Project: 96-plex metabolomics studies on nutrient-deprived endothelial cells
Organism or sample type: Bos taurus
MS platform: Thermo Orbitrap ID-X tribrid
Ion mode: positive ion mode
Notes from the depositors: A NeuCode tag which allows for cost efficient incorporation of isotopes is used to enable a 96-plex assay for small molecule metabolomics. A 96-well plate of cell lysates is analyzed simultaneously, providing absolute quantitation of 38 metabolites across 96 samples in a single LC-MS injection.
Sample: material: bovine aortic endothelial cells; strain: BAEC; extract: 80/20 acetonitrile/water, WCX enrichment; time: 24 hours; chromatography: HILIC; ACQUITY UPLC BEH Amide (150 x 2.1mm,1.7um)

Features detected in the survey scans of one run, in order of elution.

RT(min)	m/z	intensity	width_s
6.17	240.267	1.7e5	7
6.21	240.278	4.0e5	9
6.21	245.309	1.4e5	5
6.24	241.282	2.5e5	8
6.31	240.268	1.5e5	13
6.31	240.267	1.3e5	6
6.35	244.303	4.4e5	6
6.35	244.211	2.8e5	3
6.37	245.295	1.7e5	6
6.42	240.270	2.5e5	18
6.45	240.264	1.6e5	6
6.47	244.291	1.3e5	32
6.49	244.286	2.7e5	4
6.52	241.270	3.5e5	5
6.56	244.286	4.8e5	4
6.57	243.283	7.6e5	13
6.57	244.229	7.0e5	7
6.57	242.249	1.5e5	4
6.59	240.264	4.5e5	4
6.61	244.264	8.8e5	4
6.61	241.270	4.6e5	8
6.63	243.283	8.8e5	5
6.63	244.229	7.4e5	3
6.63	240.255	3.8e5	5
6.63	243.223	1.8e5	8
6.63	240.288	1.8e5	12
6.63	241.246	1.4e5	3
6.63	241.288	1.2e5	17
6.63	242.258	1.1e5	9
6.63	240.309	1.1e5	7
6.64	245.244	1.9e5	7
6.66	244.264	1.1e6	5
6.66	241.254	8.2e5	9
6.66	240.258	4.2e5	7
6.66	242.249	3.4e5	6
6.66	244.277	2.2e5	11
6.66	242.287	1.1e5	11
6.68	242.268	4.7e5	4
6.68	242.269	3.6e5	14
6.70	241.246	1.9e5	3
6.70	239.230	1.7e5	8
6.70	239.252	1.5e5	13
6.70	245.276	1.4e5	7
6.70	210.236	1.5e5	6
6.70	248.254	2.4e5	9
6.72	240.255	3.7e5	3
6.72	239.283	3.5e5	7
6.72	242.271	3.0e5	8
6.72	236.267	3.0e5	10
6.72	242.249	2.8e5	5
6.75	238.279	4.3e5	6
6.75	236.269	1.1e5	10
6.75	213.244	2.1e5	6
6.75	214.126	1.2e5	6
6.78	247.247	3.1e5	11
6.80	217.148	1.4e5	6
6.83	237.275	1.6e5	11
6.83	215.135	4.6e5	13
6.83	243.274	5.4e5	3
6.85	242.249	1.1e5	4
6.86	245.235	4.8e5	3
6.88	214.138	6.5e5	23
6.88	215.126	5.0e5	22
6.88	213.233	4.0e5	5
6.88	213.113	2.9e5	20
6.93	245.235	3.1e5	5
6.93	216.147	1.1e6	20
6.93	217.154	4.2e5	13
6.96	214.129	1.0e6	23
6.98	242.285	6.3e5	5
6.98	244.212	3.7e5	3
7.01	216.144	1.0e6	20
7.01	215.147	4.6e5	16
7.06	245.235	2.9e5	3
7.07	245.218	4.6e5	5
7.09	244.211	4.9e5	5
7.16	209.238	5.2e5	3
7.17	245.218	5.3e5	6
7.17	215.135	3.3e5	7
7.19	240.348	2.2e5	6
7.19	245.295	1.1e5	6
7.20	243.280	2.9e5	6
7.21	210.232	1.0e6	4
7.21	210.224	1.4e5	5
7.21	209.191	1.3e5	3
7.23	245.252	1.6e5	7
7.23	242.228	1.4e5	13
7.23	244.252	1.1e5	6
7.23	212.235	7.2e5	4
7.23	207.243	4.5e5	6
7.23	216.263	1.8e5	8
7.24	209.238	1.1e6	13
7.24	214.248	5.5e5	11
7.24	209.192	2.1e5	6
7.26	242.256	4.9e5	4
7.26	240.298	2.2e5	7
7.26	245.211	5.4e5	3
7.27	211.229	1.0e6	11
7.27	214.259	8.4e5	8
7.27	212.235	8.3e5	7
